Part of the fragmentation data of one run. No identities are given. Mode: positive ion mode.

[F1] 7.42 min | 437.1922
```
Masse 180.0771 Int. 13
Masse 196.1643 Int. 8
Masse 250.2434 Int. 18
Masse 255.0550 Int. 16
Masse 279.2671 Int. 8
Masse 291.1810 Int. 9
Masse 298.2511 Int. 15
Masse 305.1520 Int. 14
Masse 307.2442 Int. 23
Masse 314.9683 Int. 39
Masse 316.1798 Int. 23
Masse 338.9949 Int. 10
Masse 344.3936 Int. 14
Masse 349.3958 Int. 26
Masse 353.2566 Int. 9
Masse 354.9387 Int. 21
Masse 358.2628 Int. 19
Masse 363.1839 Int. 15
Masse 365.7458 Int. 12
Masse 376.9777 Int. 57
Masse 379.3571 Int. 18
Masse 385.3411 Int. 15
Masse 392.3928 Int. 10
Masse 393.1635 Int. 33
Masse 394.9148 Int. 14
Masse 401.1761 Int. 32
Masse 402.3057 Int. 18
Masse 403.3338 Int. 10
Masse 405.3402 Int. 26
Masse 407.3375 Int. 19
Masse 414.7911 Int. 13
Masse 419.2430 Int. 100
Masse 420.3495 Int. 28
Masse 425.8203 Int. 10
Masse 429.1800 Int. 21
Masse 430.1562 Int. 9
```

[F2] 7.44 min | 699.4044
```
Masse 202.0659 Int. 26
Masse 216.1180 Int. 40
Masse 221.1469 Int. 4
Masse 274.1843 Int. 4
Masse 284.2152 Int. 39
Masse 298.2311 Int. 44
Masse 318.2875 Int. 6
Masse 385.4054 Int. 5
Masse 402.3139 Int. 15
Masse 416.3228 Int. 30
Masse 417.3004 Int. 8
Masse 455.4434 Int. 4
Masse 459.1190 Int. 6
Masse 470.3593 Int. 4
Masse 480.0612 Int. 3
Masse 485.4482 Int. 69
Masse 486.4695 Int. 4
Masse 499.3831 Int. 45
Masse 503.4537 Int. 4
Masse 524.3362 Int. 4
Masse 525.6498 Int. 7
Masse 567.5206 Int. 37
Masse 580.8463 Int. 4
Masse 581.5500 Int. 50
Masse 582.7679 Int. 4
Masse 591.5670 Int. 5
Masse 592.9556 Int. 6
Masse 599.6132 Int. 100
Masse 600.5228 Int. 6
Masse 601.6321 Int. 5
Masse 608.6540 Int. 5
Masse 627.7062 Int. 4
Masse 635.2144 Int. 4
Masse 641.9225 Int. 6
Masse 680.9910 Int. 4
Masse 682.3513 Int. 7
```

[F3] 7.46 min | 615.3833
```
Masse 144.0410 Int. 10
Masse 158.9529 Int. 9
Masse 166.0986 Int. 6
Masse 200.1212 Int. 25
Masse 202.1331 Int. 11
Masse 216.0942 Int. 43
Masse 232.0935 Int. 7
Masse 298.2936 Int. 36
Masse 314.3266 Int. 17
Masse 316.0684 Int. 11
Masse 373.3401 Int. 7
Masse 374.2871 Int. 6
Masse 401.3866 Int. 30
Masse 416.3167 Int. 100
Masse 417.1772 Int. 7
Masse 443.1629 Int. 5
Masse 444.4400 Int. 7
Masse 453.3940 Int. 32
Masse 475.4893 Int. 11
Masse 483.5106 Int. 25
Masse 504.1560 Int. 7
Masse 515.5798 Int. 20
Masse 536.7782 Int. 6
Masse 538.4876 Int. 27
Masse 539.2075 Int. 13
Masse 548.3179 Int. 7
Masse 555.3989 Int. 12
Masse 569.3104 Int. 14
Masse 571.5306 Int. 10
Masse 580.6530 Int. 10
Masse 583.4291 Int. 13
Masse 591.1042 Int. 5
Masse 597.4829 Int. 20
Masse 598.4434 Int. 15
Masse 604.8304 Int. 18
Masse 607.1653 Int. 6
```

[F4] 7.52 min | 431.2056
```
Masse 120.9785 Int. 5
Masse 123.0516 Int. 7
Masse 129.0206 Int. 4
Masse 133.0114 Int. 16
Masse 133.9672 Int. 15
Masse 210.9352 Int. 4
Masse 215.1587 Int. 5
Masse 221.1089 Int. 7
Masse 271.2855 Int. 4
Masse 279.0799 Int. 26
Masse 280.1567 Int. 27
Masse 281.1275 Int. 47
Masse 291.1463 Int. 4
Masse 297.2311 Int. 35
Masse 318.9210 Int. 22
Masse 319.9319 Int. 4
Masse 320.9436 Int. 49
Masse 321.9200 Int. 4
Masse 339.1901 Int. 7
Masse 342.2654 Int. 6
Masse 343.1897 Int. 18
Masse 359.3262 Int. 5
Masse 361.1497 Int. 8
Masse 371.0153 Int. 17
Masse 373.0980 Int. 9
Masse 385.3499 Int. 11
Masse 387.4218 Int. 7
Masse 395.2620 Int. 6
Masse 399.2708 Int. 18
Masse 404.1539 Int. 5
Masse 408.1402 Int. 4
Masse 413.2561 Int. 100
Masse 414.1754 Int. 10
Masse 415.0933 Int. 12
Masse 421.1420 Int. 3
Masse 422.8656 Int. 9
```

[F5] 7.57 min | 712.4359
```
Masse 326.2931 Int. 3
Masse 341.2891 Int. 13
Masse 373.3218 Int. 32
Masse 388.1097 Int. 4
Masse 423.4515 Int. 100
Masse 424.4423 Int. 11
Masse 455.3261 Int. 47
Masse 456.3928 Int. 5
Masse 482.5499 Int. 6
Masse 541.4657 Int. 35
Masse 542.6610 Int. 6
Masse 573.5615 Int. 5
Masse 605.1992 Int. 4
Masse 613.1315 Int. 8
Masse 636.1871 Int. 4
Masse 656.5793 Int. 3
Masse 665.6302 Int. 48
Masse 666.6586 Int. 9
Masse 667.6864 Int. 4
Masse 681.4835 Int. 4
Masse 695.5040 Int. 14
```

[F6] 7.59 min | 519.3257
```
Masse 145.0677 Int. 5
Masse 185.9944 Int. 4
Masse 216.1313 Int. 20
Masse 221.1969 Int. 8
Masse 257.2539 Int. 6
Masse 286.2539 Int. 8
Masse 299.1932 Int. 4
Masse 302.3421 Int. 8
Masse 304.2351 Int. 10
Masse 305.2430 Int. 7
Masse 313.3271 Int. 6
Masse 314.9638 Int. 9
Masse 318.2500 Int. 10
Masse 328.7243 Int. 25
Masse 339.4125 Int. 4
Masse 387.3117 Int. 4
Masse 389.3661 Int. 6
Masse 401.3533 Int. 6
Masse 404.2663 Int. 5
Masse 429.3333 Int. 9
Masse 442.4792 Int. 6
Masse 443.2973 Int. 7
Masse 449.3767 Int. 5
Masse 455.3926 Int. 12
Masse 458.7199 Int. 14
Masse 465.8199 Int. 34
Masse 472.5474 Int. 8
Masse 473.2168 Int. 6
Masse 473.9884 Int. 8
Masse 476.7922 Int. 7
Masse 484.0854 Int. 32
Masse 484.8102 Int. 4
Masse 487.4341 Int. 100
Masse 501.3368 Int. 25
Masse 502.5464 Int. 30
Masse 508.9932 Int. 7
```

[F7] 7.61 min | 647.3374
```
Masse 197.1619 Int. 4
Masse 202.0281 Int. 5
Masse 251.7184 Int. 7
Masse 276.1269 Int. 4
Masse 283.3050 Int. 5
Masse 309.2525 Int. 5
Masse 320.7401 Int. 7
Masse 326.3894 Int. 4
Masse 327.3786 Int. 4
Masse 339.8671 Int. 5
Masse 371.2973 Int. 10
Masse 373.2786 Int. 5
Masse 436.7923 Int. 6
Masse 447.4498 Int. 4
Masse 459.4321 Int. 7
Masse 480.9355 Int. 12
Masse 493.3647 Int. 5
Masse 503.0760 Int. 5
Masse 524.9596 Int. 13
Masse 529.5817 Int. 4
Masse 532.3685 Int. 4
Masse 536.8327 Int. 4
Masse 541.0441 Int. 8
Masse 546.9458 Int. 28
Masse 549.6186 Int. 4
Masse 561.5357 Int. 7
Masse 564.4906 Int. 7
Masse 565.3251 Int. 6
Masse 569.1723 Int. 4
Masse 576.1148 Int. 100
Masse 576.8571 Int. 8
Masse 583.5558 Int. 13
Masse 608.3080 Int. 7
Masse 629.4365 Int. 25
Masse 630.3900 Int. 13
Masse 638.9776 Int. 6
```

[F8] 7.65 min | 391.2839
```
Masse 71.0806 Int. 8
Masse 113.1001 Int. 28
Masse 148.9718 Int. 100
Masse 167.0392 Int. 18
Masse 253.2544 Int. 3
Masse 261.0388 Int. 18
Masse 279.1275 Int. 73
Masse 315.1996 Int. 4
Masse 331.2049 Int. 5
Masse 341.7983 Int. 8
Masse 373.3809 Int. 25
Masse 374.1698 Int. 3
Masse 382.7955 Int. 3
```

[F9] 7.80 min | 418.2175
```
Masse 131.0962 Int. 8
Masse 137.1084 Int. 15
Masse 185.0562 Int. 12
Masse 188.0393 Int. 18
Masse 202.1069 Int. 14
Masse 204.0755 Int. 14
Masse 229.2495 Int. 19
Masse 247.2435 Int. 25
Masse 255.3093 Int. 9
Masse 256.1726 Int. 27
Masse 261.0593 Int. 19
Masse 270.1764 Int. 15
Masse 273.3421 Int. 16
Masse 285.3488 Int. 22
Masse 293.2394 Int. 10
Masse 299.3067 Int. 14
Masse 316.0621 Int. 24
Masse 321.3261 Int. 17
Masse 327.3163 Int. 12
Masse 342.8877 Int. 41
Masse 350.9682 Int. 31
Masse 354.3900 Int. 25
Masse 355.4055 Int. 10
Masse 356.1966 Int. 11
Masse 357.2432 Int. 14
Masse 358.0524 Int. 9
Masse 358.6677 Int. 14
Masse 362.2855 Int. 15
Masse 373.2244 Int. 20
Masse 375.3005 Int. 31
Masse 381.4498 Int. 9
Masse 383.6538 Int. 17
Masse 399.0370 Int. 15
Masse 400.2516 Int. 95
Masse 401.2416 Int. 100
Masse 409.8099 Int. 18
```

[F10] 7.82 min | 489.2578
```
Masse 159.0614 Int. 21
Masse 216.0538 Int. 98
Masse 217.1880 Int. 58
Masse 234.2482 Int. 16
Masse 263.1106 Int. 10
Masse 274.0133 Int. 90
Masse 275.1371 Int. 100
Masse 281.0507 Int. 15
Masse 299.2061 Int. 19
Masse 300.1801 Int. 12
Masse 319.2281 Int. 20
Masse 329.2906 Int. 18
Masse 333.1757 Int. 9
Masse 370.2441 Int. 9
Masse 371.2120 Int. 12
Masse 383.2240 Int. 10
Masse 397.0244 Int. 10
Masse 401.2235 Int. 31
Masse 409.1770 Int. 11
Masse 413.1843 Int. 15
Masse 427.3110 Int. 22
Masse 428.6838 Int. 42
Masse 429.4127 Int. 18
Masse 430.2945 Int. 18
Masse 431.4495 Int. 16
Masse 433.4238 Int. 16
Masse 440.3451 Int. 12
Masse 445.6996 Int. 29
Masse 453.2592 Int. 11
Masse 457.1081 Int. 25
Masse 457.7413 Int. 10
Masse 460.1787 Int. 15
Masse 466.0875 Int. 15
Masse 471.1753 Int. 32
Masse 472.1467 Int. 26
Masse 481.4768 Int. 22
```

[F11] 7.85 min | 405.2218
```
Masse 137.0221 Int. 16
Masse 148.9863 Int. 16
Masse 176.0291 Int. 6
Masse 177.1173 Int. 38
Masse 191.0344 Int. 15
Masse 212.1674 Int. 14
Masse 221.1809 Int. 9
Masse 259.2144 Int. 5
Masse 261.1804 Int. 8
Masse 263.1865 Int. 13
Masse 275.2811 Int. 10
Masse 279.2751 Int. 10
Masse 283.1422 Int. 11
Masse 285.1705 Int. 12
Masse 303.2667 Int. 16
Masse 309.1455 Int. 20
Masse 319.3445 Int. 9
Masse 326.6718 Int. 14
Masse 331.1959 Int. 18
Masse 344.3449 Int. 19
Masse 345.2679 Int. 40
Masse 347.9357 Int. 6
Masse 358.6906 Int. 14
Masse 359.3654 Int. 5
Masse 361.9902 Int. 10
Masse 363.2138 Int. 22
Masse 363.9546 Int. 12
Masse 369.2008 Int. 12
Masse 373.2855 Int. 12
Masse 374.3980 Int. 19
Masse 387.3301 Int. 77
Masse 388.3159 Int. 97
Masse 389.2591 Int. 5
Masse 390.3377 Int. 23
Masse 395.8891 Int. 19
Masse 396.9700 Int. 100
```

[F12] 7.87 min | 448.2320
```
Masse 100.0413 Int. 5
Masse 155.0288 Int. 4
Masse 163.1726 Int. 4
Masse 177.1248 Int. 6
Masse 248.1613 Int. 4
Masse 275.2707 Int. 4
Masse 287.2159 Int. 4
Masse 298.2138 Int. 4
Masse 302.2702 Int. 4
Masse 312.3670 Int. 3
Masse 333.3090 Int. 4
Masse 347.2082 Int. 5
Masse 373.0363 Int. 5
Masse 375.2977 Int. 4
Masse 382.9373 Int. 8
Masse 388.1844 Int. 3
Masse 390.8268 Int. 8
Masse 393.2572 Int. 7
Masse 399.3218 Int. 3
Masse 408.3721 Int. 7
Masse 410.0482 Int. 3
Masse 414.3186 Int. 4
Masse 417.1002 Int. 10
Masse 421.4962 Int. 5
Masse 423.9053 Int. 5
Masse 426.1554 Int. 7
Masse 431.3405 Int. 43
Masse 432.1759 Int. 28
Masse 433.3362 Int. 6
Masse 440.9900 Int. 100
```

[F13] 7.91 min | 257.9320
```
Masse 170.1547 Int. 4
Masse 200.0665 Int. 7
Masse 217.0457 Int. 12
Masse 226.1880 Int. 100
Masse 240.2993 Int. 12
Masse 241.2662 Int. 13
```

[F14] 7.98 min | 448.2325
```
Masse 85.1199 Int. 7
Masse 142.1120 Int. 6
Masse 148.9930 Int. 7
Masse 183.1799 Int. 17
Masse 197.1274 Int. 9
Masse 271.2009 Int. 8
Masse 282.3304 Int. 9
Masse 284.1929 Int. 9
Masse 289.2688 Int. 14
Masse 297.2015 Int. 23
Masse 300.2874 Int. 11
Masse 319.1465 Int. 7
Masse 329.3223 Int. 16
Masse 356.2995 Int. 13
Masse 364.2097 Int. 11
Masse 367.3962 Int. 14
Masse 374.3589 Int. 6
Masse 382.9341 Int. 23
Masse 385.4402 Int. 14
Masse 388.3915 Int. 7
Masse 389.2047 Int. 9
Masse 390.3699 Int. 32
Masse 392.3123 Int. 47
Masse 399.3147 Int. 7
Masse 402.3419 Int. 20
Masse 403.3985 Int. 26
Masse 406.2325 Int. 6
Masse 407.2614 Int. 7
Masse 412.4213 Int. 12
Masse 416.2990 Int. 44
Masse 425.1797 Int. 13
Masse 428.9321 Int. 13
Masse 430.2140 Int. 58
Masse 431.3618 Int. 100
Masse 432.2873 Int. 58
Masse 439.9398 Int. 31
```

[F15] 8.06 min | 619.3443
```
Masse 177.1690 Int. 7
Masse 216.1473 Int. 60
Masse 280.7495 Int. 7
Masse 343.3950 Int. 11
Masse 353.3368 Int. 8
Masse 358.3819 Int. 12
Masse 373.9750 Int. 15
Masse 405.3025 Int. 100
Masse 406.3862 Int. 14
Masse 413.4935 Int. 7
Masse 416.4012 Int. 12
Masse 432.8760 Int. 8
Masse 437.2560 Int. 21
Masse 469.2724 Int. 7
Masse 473.7837 Int. 7
Masse 492.2259 Int. 9
Masse 501.3878 Int. 10
Masse 508.1119 Int. 13
Masse 517.2811 Int. 9
Masse 521.5101 Int. 9
Masse 533.4018 Int. 14
Masse 537.2922 Int. 7
Masse 547.1505 Int. 33
Masse 547.9708 Int. 18
Masse 551.9357 Int. 7
Masse 554.6143 Int. 12
Masse 560.9146 Int. 19
Masse 569.6726 Int. 8
Masse 572.6136 Int. 18
Masse 583.3443 Int. 18
Masse 587.5433 Int. 18
Masse 591.1769 Int. 8
Masse 600.4453 Int. 13
Masse 601.7488 Int. 48
Masse 602.5410 Int. 91
Masse 610.6934 Int. 17
```

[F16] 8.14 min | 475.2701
```
Masse 176.0304 Int. 3
Masse 195.0708 Int. 12
Masse 200.1744 Int. 3
Masse 223.8525 Int. 3
Masse 303.1729 Int. 100
Masse 307.1015 Int. 4
Masse 308.2024 Int. 4
Masse 312.7261 Int. 5
Masse 325.1572 Int. 11
Masse 334.0211 Int. 9
Masse 341.2941 Int. 3
Masse 345.2735 Int. 5
Masse 369.6509 Int. 4
Masse 377.0584 Int. 5
Masse 415.2653 Int. 8
Masse 416.3701 Int. 28
Masse 417.2989 Int. 3
Masse 431.2790 Int. 4
Masse 433.6564 Int. 4
Masse 439.6926 Int. 3
Masse 440.3330 Int. 7
Masse 443.3183 Int. 8
Masse 453.0190 Int. 4
Masse 458.4191 Int. 10
Masse 466.0609 Int. 5
```

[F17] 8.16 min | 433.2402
```
Masse 141.1348 Int. 6
Masse 217.2467 Int. 11
Masse 289.3272 Int. 6
Masse 321.0817 Int. 11
Masse 323.0417 Int. 12
Masse 327.1211 Int. 10
Masse 373.2125 Int. 4
Masse 384.9657 Int. 14
Masse 387.2751 Int. 3
Masse 395.0932 Int. 4
Masse 415.4842 Int. 17
Masse 416.2942 Int. 100
Masse 422.1095 Int. 5
```

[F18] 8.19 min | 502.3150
```
Masse 124.1085 Int. 13
Masse 281.1435 Int. 3
Masse 295.0540 Int. 5
Masse 335.2572 Int. 5
Masse 343.3214 Int. 3
Masse 345.0626 Int. 4
Masse 381.4008 Int. 13
Masse 396.3823 Int. 5
Masse 397.2159 Int. 4
Masse 412.4650 Int. 6
Masse 413.4509 Int. 20
Masse 415.2919 Int. 81
Masse 437.2743 Int. 12
Masse 437.9312 Int. 8
Masse 439.3849 Int. 100
Masse 441.2965 Int. 14
Masse 455.5442 Int. 4
Masse 458.8594 Int. 7
Masse 484.5000 Int. 5
Masse 485.3816 Int. 11
Masse 491.0044 Int. 3
Masse 493.5000 Int. 6
Masse 496.1830 Int. 10
```

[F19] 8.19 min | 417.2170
```
Masse 119.0854 Int. 100
Masse 120.0886 Int. 62
Masse 121.0919 Int. 16
```

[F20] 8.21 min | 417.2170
```
Masse 91.1063 Int. 5
Masse 118.9856 Int. 100
Masse 120.0010 Int. 68
Masse 121.0338 Int. 17
Masse 127.0316 Int. 5
Masse 133.0294 Int. 6
Masse 278.1815 Int. 4
Masse 279.2286 Int. 6
Masse 296.1407 Int. 13
Masse 297.2125 Int. 16
Masse 399.2824 Int. 6
```

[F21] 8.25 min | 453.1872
```
Masse 114.0825 Int. 6
Masse 211.1051 Int. 5
Masse 223.7525 Int. 9
Masse 239.1873 Int. 23
Masse 241.1842 Int. 6
Masse 243.2881 Int. 8
Masse 268.3154 Int. 20
Masse 277.0499 Int. 5
Masse 281.1682 Int. 5
Masse 290.0104 Int. 6
Masse 293.2552 Int. 11
Masse 297.3507 Int. 13
Masse 298.3202 Int. 41
Masse 299.2897 Int. 35
Masse 303.2659 Int. 6
Masse 304.2184 Int. 6
Masse 317.3604 Int. 5
Masse 319.1906 Int. 41
Masse 321.3647 Int. 5
Masse 325.2279 Int. 16
Masse 333.3720 Int. 20
Masse 337.3085 Int. 5
Masse 339.2453 Int. 9
Masse 353.9264 Int. 8
Masse 365.9080 Int. 13
Masse 371.3466 Int. 43
Masse 383.2718 Int. 8
Masse 392.4106 Int. 9
Masse 393.2652 Int. 22
Masse 407.3152 Int. 6
Masse 414.4589 Int. 5
Masse 417.2191 Int. 9
Masse 421.4981 Int. 10
Masse 430.2750 Int. 5
Masse 435.4790 Int. 100
Masse 436.4447 Int. 42
```

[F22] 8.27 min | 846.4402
```
Masse 239.1800 Int. 7
Masse 296.1899 Int. 7
Masse 353.4114 Int. 12
Masse 461.3643 Int. 7
Masse 475.3087 Int. 5
Masse 523.5432 Int. 5
Masse 564.4568 Int. 10
Masse 571.4487 Int. 8
Masse 575.6605 Int. 7
Masse 579.4816 Int. 28
Masse 580.3708 Int. 7
Masse 605.8320 Int. 6
Masse 613.4742 Int. 8
Masse 629.7067 Int. 4
Masse 658.7457 Int. 6
Masse 661.8223 Int. 100
Masse 665.3326 Int. 13
Masse 671.3889 Int. 6
Masse 679.7115 Int. 6
Masse 692.5463 Int. 6
Masse 703.4618 Int. 5
Masse 722.6735 Int. 21
Masse 729.5281 Int. 9
Masse 741.3863 Int. 8
Masse 754.4725 Int. 8
Masse 756.7925 Int. 17
Masse 761.9486 Int. 6
Masse 783.5806 Int. 5
Masse 786.7343 Int. 11
Masse 787.9305 Int. 11
Masse 793.7231 Int. 9
Masse 811.0542 Int. 6
Masse 811.7230 Int. 5
Masse 819.4575 Int. 10
Masse 828.3788 Int. 13
Masse 828.9819 Int. 5
```

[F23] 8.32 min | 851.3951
```
Masse 437.3399 Int. 100
Masse 552.7170 Int. 6
Masse 593.7091 Int. 4
Masse 635.6466 Int. 7
Masse 636.5898 Int. 11
Masse 641.1894 Int. 4
Masse 663.9977 Int. 6
Masse 694.6886 Int. 3
Masse 721.5507 Int. 4
Masse 731.3934 Int. 5
Masse 745.2952 Int. 11
Masse 791.3326 Int. 5
Masse 815.5334 Int. 8
Masse 819.4123 Int. 6
Masse 833.7144 Int. 4
```

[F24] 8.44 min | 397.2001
```
Masse 119.0022 Int. 100
Masse 133.0512 Int. 4
Masse 247.1608 Int. 3
Masse 263.2103 Int. 11
Masse 277.1837 Int. 4
Masse 379.4397 Int. 14
```

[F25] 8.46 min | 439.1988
```
Masse 150.9796 Int. 5
Masse 165.1778 Int. 3
Masse 178.9536 Int. 6
Masse 183.2000 Int. 7
Masse 189.0612 Int. 5
Masse 222.1313 Int. 5
Masse 239.1558 Int. 14
Masse 240.1776 Int. 7
Masse 283.0553 Int. 5
Masse 333.8107 Int. 8
Masse 341.2721 Int. 3
Masse 349.1242 Int. 4
Masse 354.7720 Int. 4
Masse 357.2789 Int. 10
Masse 365.3058 Int. 24
Masse 377.1457 Int. 6
Masse 379.0921 Int. 8
Masse 380.1285 Int. 6
Masse 393.2378 Int. 6
Masse 395.9882 Int. 3
Masse 398.1581 Int. 10
Masse 403.3618 Int. 4
Masse 407.2679 Int. 4
Masse 416.2354 Int. 11
Masse 421.1979 Int. 29
Masse 422.3066 Int. 21
Masse 430.9256 Int. 100
```

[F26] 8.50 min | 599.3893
```
Masse 159.0070 Int. 7
Masse 184.1123 Int. 7
Masse 216.0408 Int. 95
Masse 242.1889 Int. 4
Masse 298.1418 Int. 43
Masse 302.1543 Int. 41
Masse 385.3068 Int. 40
Masse 416.2449 Int. 41
Masse 424.3861 Int. 6
Masse 467.3970 Int. 100
Masse 538.4595 Int. 4
Masse 590.8690 Int. 3
```

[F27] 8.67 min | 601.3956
```
Masse 167.0686 Int. 6
Masse 184.1652 Int. 5
Masse 185.1167 Int. 6
Masse 201.9969 Int. 13
Masse 203.1529 Int. 9
Masse 216.1096 Int. 46
Masse 217.2064 Int. 38
Masse 218.1498 Int. 11
Masse 273.7577 Int. 5
Masse 298.1434 Int. 80
Masse 299.2932 Int. 98
Masse 300.1990 Int. 57
Masse 302.2850 Int. 18
Masse 303.3292 Int. 15
Masse 304.2389 Int. 26
Masse 320.2407 Int. 8
Masse 326.2181 Int. 6
Masse 385.2941 Int. 45
Masse 386.3286 Int. 71
Masse 387.4112 Int. 100
Masse 411.3560 Int. 6
Masse 413.4540 Int. 6
Masse 416.2452 Int. 11
Masse 417.2940 Int. 29
Masse 418.2670 Int. 62
Masse 467.6754 Int. 18
Masse 468.5448 Int. 25
Masse 469.4879 Int. 48
Masse 481.0311 Int. 11
Masse 517.9244 Int. 6
Masse 525.1024 Int. 6
Masse 540.4161 Int. 7
Masse 545.8038 Int. 6
Masse 557.5314 Int. 7
Masse 583.4719 Int. 15
Masse 584.5172 Int. 12
```

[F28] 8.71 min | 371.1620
```
Masse 95.0572 Int. 6
Masse 128.9840 Int. 12
Masse 133.0798 Int. 19
Masse 147.0940 Int. 34
Masse 163.1021 Int. 8
Masse 177.0388 Int. 10
Masse 185.0171 Int. 7
Masse 200.1781 Int. 12
Masse 202.0951 Int. 4
Masse 203.9260 Int. 4
Masse 221.2109 Int. 5
Masse 240.2498 Int. 6
Masse 251.7359 Int. 4
Masse 255.0545 Int. 12
Masse 257.2778 Int. 9
Masse 259.2607 Int. 100
Masse 271.2127 Int. 18
Masse 273.1272 Int. 10
Masse 279.3123 Int. 7
Masse 283.2870 Int. 14
Masse 295.0130 Int. 4
Masse 301.1944 Int. 9
Masse 309.0569 Int. 15
Masse 311.2661 Int. 17
Masse 312.7498 Int. 11
Masse 324.3533 Int. 22
Masse 326.2976 Int. 8
Masse 327.3963 Int. 22
Masse 353.3256 Int. 65
Masse 354.2053 Int. 14
Masse 355.1181 Int. 77
Masse 362.3048 Int. 20
Masse 362.9348 Int. 11
```

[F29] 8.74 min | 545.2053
```
Masse 369.3032 Int. 26
Masse 415.2831 Int. 7
Masse 437.1165 Int. 3
Masse 447.3234 Int. 6
Masse 484.6670 Int. 4
Masse 486.2765 Int. 3
Masse 487.4401 Int. 9
Masse 489.2027 Int. 25
Masse 503.2722 Int. 100
Masse 504.2834 Int. 11
Masse 513.3750 Int. 4
Masse 527.3645 Int. 9
Masse 536.8221 Int. 18
Masse 537.4993 Int. 11
```

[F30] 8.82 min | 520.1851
```
Masse 376.0916 Int. 24
Masse 380.1881 Int. 3
Masse 408.2460 Int. 5
Masse 426.3731 Int. 6
Masse 432.2355 Int. 10
Masse 437.0093 Int. 4
Masse 438.3347 Int. 17
Masse 443.8889 Int. 8
Masse 444.5124 Int. 16
Masse 450.2461 Int. 3
Masse 457.8863 Int. 7
Masse 464.2889 Int. 38
Masse 465.3208 Int. 7
Masse 474.3467 Int. 5
Masse 478.2675 Int. 6
Masse 483.8654 Int. 5
Masse 485.4479 Int. 9
Masse 488.3045 Int. 19
Masse 502.1987 Int. 10
Masse 503.3864 Int. 100
Masse 512.1330 Int. 18
```

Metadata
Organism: Papio anubis
Mass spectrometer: LTQ Orbitrap Velos (Thermo Scientific)
Sample: material: fetal cardiac tissue
Data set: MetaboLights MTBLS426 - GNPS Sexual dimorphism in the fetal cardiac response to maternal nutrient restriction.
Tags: Papio anubis
Accession: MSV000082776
